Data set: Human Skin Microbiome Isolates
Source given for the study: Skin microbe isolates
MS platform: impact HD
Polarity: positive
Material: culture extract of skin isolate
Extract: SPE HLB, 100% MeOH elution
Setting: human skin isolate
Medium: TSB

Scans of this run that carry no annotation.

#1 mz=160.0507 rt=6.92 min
- vs >50%: 130.036
- s 20-50%: 115.023, 132.052, 143.045, 160.050
- m 5-20%: 116.024, 117.025, 120.024, 131.042, 142.037
- w <5%: 158.033

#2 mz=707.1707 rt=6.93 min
- vs >50%: 707.171
- m 5-20%: 223.045, 299.050, 300.048, 301.048, 355.060, 356.062, 357.059, 359.017, 361.017
- w <5%: 73.008, 95.051, 167.032, 194.983, 224.045, 225.040, 226.025, 227.021, 266.987, 268.982, 281.037, 282.041, 284.994, 285.996, 286.996, 302.045, 342.013, 358.059, 359.055, 360.018, 371.090, 373.091, 429.084, 430.087, 431.078, 537.480

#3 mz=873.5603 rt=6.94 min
- vs >50%: 873.559
- m 5-20%: 631.329, 645.348
- w <5%: 299.245, 300.249, 405.126, 632.336, 633.340, 646.352, 647.354, 707.169

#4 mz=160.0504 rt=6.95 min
- vs >50%: 130.036
- s 20-50%: 117.027, 132.051, 143.047, 160.050
- m 5-20%: 115.022, 131.040

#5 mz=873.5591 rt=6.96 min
- vs >50%: 873.559
- m 5-20%: 631.334, 645.348
- w <5%: 145.024, 285.228, 299.241, 509.446, 510.455, 632.337, 633.332, 646.356

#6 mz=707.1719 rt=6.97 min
- vs >50%: 707.168
- s 20-50%: 537.485
- m 5-20%: 95.052, 184.050, 194.980, 223.045, 225.021, 299.046, 300.050, 301.048, 355.058, 356.060, 357.056, 361.012, 495.267, 510.452, 538.491, 551.322, 607.392, 663.455, 704.458
- w <5%: 109.068, 137.107, 196.988, 284.996, 286.993, 302.050, 311.281, 359.020, 372.089, 453.386, 454.401, 565.513, 608.392, 664.455

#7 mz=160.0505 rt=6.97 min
- vs >50%: 130.036
- s 20-50%: 115.022, 132.051, 143.046, 160.051
- m 5-20%: 117.027, 131.042, 142.038

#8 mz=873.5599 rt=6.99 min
- vs >50%: 873.560
- m 5-20%: 631.330, 645.347
- w <5%: 127.011, 194.981, 285.229, 299.246, 300.249, 344.164, 347.085, 510.451, 617.316, 632.332, 633.344, 646.351, 647.347, 711.501

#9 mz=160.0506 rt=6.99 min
- vs >50%: 130.036
- s 20-50%: 115.024, 132.052, 143.044, 160.050
- m 5-20%: 117.026, 120.024, 131.041
- w <5%: 103.024, 116.021, 129.027

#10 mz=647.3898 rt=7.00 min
- vs >50%: 194.981
- s 20-50%: 453.390
- m 5-20%: 155.117, 244.113, 454.397, 647.389
- w <5%: 95.052

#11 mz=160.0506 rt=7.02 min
- vs >50%: 130.036
- s 20-50%: 115.024, 132.052, 143.047, 160.051
- m 5-20%: 117.027, 120.026, 131.041
- w <5%: 103.022, 118.037, 142.038

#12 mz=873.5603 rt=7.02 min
- vs >50%: 873.560
- m 5-20%: 631.328
- w <5%: 194.978, 284.798, 285.229, 299.244, 632.325, 645.349, 646.348, 647.362, 703.466, 706.378, 711.506, 712.498

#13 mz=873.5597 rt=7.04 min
- vs >50%: 873.560
- m 5-20%: 631.333, 645.346
- w <5%: 285.232, 299.243, 300.254, 347.087, 607.391, 632.333, 646.348

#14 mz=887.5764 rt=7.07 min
- vs >50%: 887.578
- m 5-20%: 645.345
- w <5%: 194.985, 299.248, 300.250, 347.089, 383.218, 524.474, 646.348, 647.350

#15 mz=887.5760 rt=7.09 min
- vs >50%: 887.576
- m 5-20%: 645.347
- w <5%: 127.010, 299.245, 300.251, 383.221, 524.474, 646.350, 647.353

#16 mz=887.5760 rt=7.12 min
- vs >50%: 887.575
- m 5-20%: 645.347
- w <5%: 299.244, 300.248, 646.352, 647.353

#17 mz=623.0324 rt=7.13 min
- vs >50%: 540.004, 623.033
- s 20-50%: 393.963, 475.990, 477.985, 558.016
- m 5-20%: 269.922, 289.930, 331.943, 351.950, 353.945, 395.959, 413.971, 415.966, 455.983, 457.977, 541.007
- w <5%: 287.934, 373.954, 478.978

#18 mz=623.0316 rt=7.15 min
- vs >50%: 540.004, 623.032
- s 20-50%: 393.963, 475.990, 477.985, 558.015
- m 5-20%: 269.922, 289.930, 290.915, 331.943, 351.949, 353.946, 413.970, 415.966, 455.982, 457.979, 541.007
- w <5%: 125.963, 333.939, 352.936, 395.959, 478.982

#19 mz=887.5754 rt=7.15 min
- vs >50%: 887.576
- m 5-20%: 645.347
- w <5%: 299.245, 300.246, 405.128, 524.474, 646.348, 647.353

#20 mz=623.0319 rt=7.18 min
- vs >50%: 540.003, 623.032
- s 20-50%: 393.963, 455.982, 475.989, 477.986, 558.015
- m 5-20%: 289.930, 329.946, 331.943, 351.950, 353.945, 373.956, 413.970, 415.965, 457.978, 541.007
- w <5%: 269.921, 287.933, 290.914, 395.961

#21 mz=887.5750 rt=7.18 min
- vs >50%: 887.576
- m 5-20%: 645.348
- w <5%: 299.245, 300.249, 524.475, 631.331, 646.347, 647.350, 659.366

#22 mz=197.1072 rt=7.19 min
- vs >50%: 154.047
- s 20-50%: 70.026, 98.027, 124.083, 169.109, 197.108
- m 5-20%: 72.042, 91.019, 100.042, 141.112, 155.052

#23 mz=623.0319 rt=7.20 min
- vs >50%: 540.003, 623.031
- s 20-50%: 393.963, 475.989, 477.986, 558.015
- m 5-20%: 289.929, 291.926, 331.943, 351.950, 353.947, 413.970, 415.966, 455.982, 457.978, 541.007
- w <5%: 290.915

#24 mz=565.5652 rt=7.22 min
- vs >50%: 282.266, 310.299
- s 20-50%: 283.268, 299.294, 311.303
- m 5-20%: 281.281, 300.293, 309.314, 327.324, 565.563
- w <5%: 284.274, 328.331

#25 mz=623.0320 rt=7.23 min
- vs >50%: 540.004, 623.031
- s 20-50%: 393.964, 475.990, 477.985, 558.014
- m 5-20%: 269.922, 289.930, 291.926, 331.944, 351.950, 353.945, 413.969, 415.967, 455.982, 457.977, 541.007
- w <5%: 125.962, 287.933, 290.915, 333.940, 373.955, 395.958

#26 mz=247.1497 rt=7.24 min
- vs >50%: 124.057
- s 20-50%: 148.060
- m 5-20%: 107.028, 120.052, 125.060, 154.048, 165.088
- w <5%: 98.027

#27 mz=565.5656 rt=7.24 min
- vs >50%: 282.265, 310.298
- s 20-50%: 283.268, 311.301
- m 5-20%: 281.283, 299.292, 309.316, 327.327
- w <5%: 284.277, 300.295, 312.307

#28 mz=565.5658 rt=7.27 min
- vs >50%: 282.265, 310.298
- s 20-50%: 283.268, 299.294, 311.300
- m 5-20%: 281.280, 300.295, 309.315, 312.309, 327.324, 328.331, 565.566
- w <5%: 284.277

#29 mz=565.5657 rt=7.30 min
- vs >50%: 282.265, 310.297
- s 20-50%: 283.268, 311.301, 327.326
- m 5-20%: 281.281, 284.280, 299.292, 309.312, 328.329, 565.567
- w <5%: 312.309

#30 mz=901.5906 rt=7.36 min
- vs >50%: 901.591
- m 5-20%: 645.347
- w <5%: 300.246, 313.267, 314.264, 646.356, 647.349, 659.374, 660.367, 685.430, 898.785

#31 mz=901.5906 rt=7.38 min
- vs >50%: 901.590
- m 5-20%: 645.345
- w <5%: 194.980, 299.241, 300.251, 313.258, 314.265, 537.481, 538.497, 646.345, 647.345, 659.364, 660.355

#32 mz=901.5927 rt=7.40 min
- vs >50%: 901.591
- m 5-20%: 645.346
- w <5%: 194.982, 299.248, 313.260, 314.265, 646.351, 647.357, 659.364, 660.366, 661.372, 673.394, 739.539

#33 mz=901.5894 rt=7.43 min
- vs >50%: 901.590
- w <5%: 194.979, 299.243, 300.249, 537.490, 631.324, 645.346, 646.364, 659.365, 660.381, 686.429, 739.547, 740.521

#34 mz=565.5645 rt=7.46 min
- vs >50%: 282.265, 310.299
- s 20-50%: 311.302
- m 5-20%: 281.281, 283.271, 284.282, 299.291, 300.293, 309.315, 327.326, 328.334, 565.569
- w <5%: 299.244, 327.281

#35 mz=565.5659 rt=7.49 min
- vs >50%: 282.266, 310.298
- s 20-50%: 311.302
- m 5-20%: 281.281, 283.268, 284.280, 299.242, 299.292, 300.301, 309.314, 312.313, 327.282, 327.326, 551.500
- w <5%: 565.564

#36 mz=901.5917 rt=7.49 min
- vs >50%: 901.590
- m 5-20%: 645.344
- w <5%: 299.244, 313.263, 659.358, 673.376, 899.617

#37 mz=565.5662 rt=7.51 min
- vs >50%: 282.266, 310.298
- s 20-50%: 281.281, 283.269, 311.302, 327.279
- m 5-20%: 284.278, 299.245, 299.291, 309.313, 312.308, 327.326, 551.501
- w <5%: 328.332, 565.567

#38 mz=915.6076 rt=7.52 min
- vs >50%: 915.606
- m 5-20%: 645.343
- w <5%: 194.982, 299.244, 300.249, 305.067, 327.279, 328.289, 365.091, 551.509, 552.504, 553.502, 646.351, 673.376, 674.377

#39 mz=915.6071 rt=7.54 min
- vs >50%: 915.608
- m 5-20%: 645.345
- w <5%: 145.023, 299.242, 327.280, 328.281, 347.090, 551.493, 552.509, 646.354, 673.376, 674.388

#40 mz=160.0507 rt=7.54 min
- vs >50%: 130.036
- s 20-50%: 143.046, 160.051
- m 5-20%: 115.023, 117.026, 131.042, 132.052, 142.037
